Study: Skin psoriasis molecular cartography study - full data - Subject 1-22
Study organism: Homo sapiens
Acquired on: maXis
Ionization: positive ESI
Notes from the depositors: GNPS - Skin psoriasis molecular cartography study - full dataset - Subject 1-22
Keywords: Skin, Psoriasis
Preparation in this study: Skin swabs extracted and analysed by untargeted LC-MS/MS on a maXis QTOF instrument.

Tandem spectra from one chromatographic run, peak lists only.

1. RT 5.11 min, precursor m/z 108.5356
98.0182:23%
98.4122:13%
98.5122:100%
98.6372:10%
98.7813:5%
99.0918:11%
99.2898:10%
99.5336:9%

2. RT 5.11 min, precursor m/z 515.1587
82.9449:38%
140.1403:50%
171.1364:34%
226.0489:17%
233.0454:25%
239.0592:49%
243.0539:43%
275.0600:33%
279.1269:39%
281.0633:41%
323.1331:53%
335.0697:47%
341.9826:58%
382.9866:35%
389.0954:41%
403.8874:53%
446.9092:27%
453.1957:36%
455.1927:75%
455.3072:39%
457.1755:23%
469.9214:29%
487.1623:32%
488.1645:21%
497.3268:34%
515.1562:100%

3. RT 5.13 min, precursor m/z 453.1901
125.0296:10%
128.9544:11%
230.9079:8%
237.8560:6%
251.0710:7%
278.8814:12%
328.8691:8%
343.1897:9%
349.2411:13%
366.0906:5%
368.7962:15%
368.9528:10%
387.8301:14%
392.8259:4%
395.2449:5%
407.8807:9%
409.0458:9%
415.2327:6%
453.1923:100%

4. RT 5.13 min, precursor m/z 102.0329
79.5282:47%
88.0222:100%
99.5396:21%

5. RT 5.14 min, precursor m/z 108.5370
96.0073:32%
97.5150:29%
98.5119:100%
98.5602:5%
100.0719:28%
100.1494:7%

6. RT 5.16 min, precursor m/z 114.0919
79.1881:32%
114.0921:100%

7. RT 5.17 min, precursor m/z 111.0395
74.9838:42%
79.0167:40%
82.0224:58%
87.0027:100%
96.0074:46%
97.0314:55%
98.9455:15%
99.0118:49%
100.0261:49%
111.0423:31%

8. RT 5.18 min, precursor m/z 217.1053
80.9456:32%
123.9893:23%
131.0807:39%
135.9224:45%
145.0638:35%
170.0679:23%
174.0864:31%
200.9317:32%
217.1056:100%

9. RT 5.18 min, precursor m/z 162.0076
84.9613:54%
94.8596:5%
125.9899:50%
143.9988:100%
146.0591:50%

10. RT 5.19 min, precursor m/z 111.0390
79.0202:33%
87.0057:45%
88.0218:100%
97.0261:37%
98.0163:24%
99.0117:59%
102.0303:34%
108.0194:24%

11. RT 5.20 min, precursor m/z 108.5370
87.0038:27%
90.9509:65%
95.0127:100%
96.0093:89%
98.0144:86%
106.0757:47%
107.0237:32%

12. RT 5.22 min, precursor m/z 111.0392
79.0325:27%
87.0026:100%
88.0266:4%
89.9375:17%
91.0267:25%
92.9888:29%
96.0073:34%
99.0120:77%
99.0384:5%
99.9784:16%
101.0327:20%
101.1126:6%
102.0363:30%
106.0552:4%

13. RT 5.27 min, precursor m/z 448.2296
120.0084:5%
129.0515:22%
133.0653:42%
147.0024:25%
163.0740:28%
184.9902:3%
189.0409:24%
275.1656:19%
279.1204:21%
297.1313:100%
298.1396:19%
304.8007:9%
313.1309:22%
314.1695:10%
316.9983:15%
328.1627:16%
337.1107:40%
341.2368:15%
379.9388:18%
387.1999:15%
402.2790:11%
403.6558:8%
409.1783:15%
422.8790:17%
429.1486:18%

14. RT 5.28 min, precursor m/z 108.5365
87.0056:55%
97.5189:60%
98.5123:100%
98.5701:46%

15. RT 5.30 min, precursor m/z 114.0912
102.5086:22%
114.0916:100%

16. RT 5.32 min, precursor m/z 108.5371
86.0199:21%
97.5129:20%
98.5125:100%
98.6647:4%
98.8069:23%

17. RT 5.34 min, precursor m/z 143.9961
84.9575:57%
91.0265:50%
98.9769:31%
100.0240:40%
102.0321:38%
111.0379:67%
121.9675:100%
127.0044:58%

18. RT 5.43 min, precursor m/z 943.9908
140.0720:50%
172.0775:32%
196.0665:28%
198.0954:16%
386.9570:20%
495.0799:20%
497.0591:10%
501.0827:14%
507.2425:19%
526.0344:19%
550.8549:13%
574.7167:10%
608.6004:13%
610.7897:13%
633.1035:11%
671.0248:21%
700.7986:7%
703.9070:11%
704.0811:7%
715.4519:8%
717.2024:6%
717.3142:9%
717.6976:11%
717.9852:17%
782.8952:9%
790.5845:11%
815.5402:3%
839.3108:5%
843.0989:4%
866.8961:7%
869.6844:12%
943.9928:100%

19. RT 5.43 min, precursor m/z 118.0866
96.5182:3%
118.0860:100%

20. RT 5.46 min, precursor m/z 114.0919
92.0404:16%
114.0914:100%

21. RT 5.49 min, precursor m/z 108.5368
87.0056:83%
88.0210:100%
95.9898:91%

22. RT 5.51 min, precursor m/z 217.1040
89.8940:26%
146.9589:26%
166.0833:28%
168.9831:23%
180.0298:23%
217.1059:100%

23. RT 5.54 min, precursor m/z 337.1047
133.0705:34%
134.9091:4%
156.1029:27%
164.9402:27%
167.1457:26%
191.0634:23%
191.1431:31%
193.0774:40%
229.9844:28%
244.0490:27%
260.9339:31%
263.9741:23%
267.1489:25%
315.9232:41%
320.2854:41%
321.1921:31%
335.0625:29%
335.2190:27%
337.1007:100%

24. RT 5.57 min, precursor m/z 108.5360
87.0055:56%
97.5120:47%
98.5121:100%
99.1372:25%
99.8451:13%
100.2269:13%

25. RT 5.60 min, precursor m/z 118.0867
98.9533:14%
118.0876:100%

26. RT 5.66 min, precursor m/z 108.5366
80.3440:31%
87.0036:100%
89.5072:37%
97.5150:35%
98.5118:100%

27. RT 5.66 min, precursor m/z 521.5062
133.0889:94%
215.0875:53%
218.1069:42%
250.9103:36%
301.1398:26%
309.8260:15%
337.2130:23%
343.9966:48%
356.8985:33%
370.2520:43%
395.7745:12%
404.4950:48%
421.8699:32%
440.8489:13%
440.9324:26%
449.9319:16%
452.9604:30%
454.9426:26%
461.1885:27%
466.1927:22%
479.0149:31%
482.1003:36%
482.2574:18%
494.9344:22%
498.5009:40%
499.0250:42%
507.5015:100%
509.0848:26%

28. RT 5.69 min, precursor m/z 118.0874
107.5281:30%
118.0870:100%

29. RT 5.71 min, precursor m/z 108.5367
87.0037:100%
89.9751:47%
90.9432:86%
95.0087:89%
98.0153:96%
100.1295:27%

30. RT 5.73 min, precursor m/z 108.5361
87.0000:57%
98.5136:100%

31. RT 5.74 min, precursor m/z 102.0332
79.0142:26%
79.0290:31%
84.9558:32%
88.0228:100%
96.9387:16%
97.0295:69%
100.0363:30%

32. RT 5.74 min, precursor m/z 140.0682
84.9587:55%
97.9926:19%
102.9701:44%
116.9617:17%
122.0379:50%
140.0663:100%

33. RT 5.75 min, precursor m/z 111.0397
79.0181:37%
88.0221:100%
91.0307:34%
92.9830:10%
96.0102:38%
97.0287:40%
99.0138:38%
99.0621:8%
100.0330:33%
100.1195:19%
102.9580:28%

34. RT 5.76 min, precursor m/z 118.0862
81.0010:13%
118.0867:100%

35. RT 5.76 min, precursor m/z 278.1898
155.0862:28%
192.0539:32%
218.7590:8%
219.8955:21%
230.9924:5%
233.1395:34%
239.1022:44%
278.1867:100%

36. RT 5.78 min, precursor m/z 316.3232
149.0613:26%
171.1114:16%
179.1080:24%
199.0955:17%
223.0609:28%
254.2812:16%
272.2874:24%
279.0305:26%
297.2470:22%
298.3207:29%
299.1935:26%
306.9769:16%
316.3270:100%

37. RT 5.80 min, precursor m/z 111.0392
79.0201:46%
87.0046:56%
88.0240:92%
89.0179:38%
91.0248:10%
96.0091:38%
97.0287:93%
99.0118:100%
99.8730:9%
100.0320:51%
105.0136:53%
107.0319:42%
111.0380:29%

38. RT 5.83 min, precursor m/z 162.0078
84.9612:50%
125.9962:58%
143.9972:100%
144.9895:25%
146.0255:45%
155.0071:28%

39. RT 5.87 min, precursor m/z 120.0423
102.9721:100%
107.0072:56%
111.0381:59%

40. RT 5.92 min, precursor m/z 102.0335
79.0325:54%
88.0233:100%
89.0123:17%
97.0307:31%
100.0281:37%
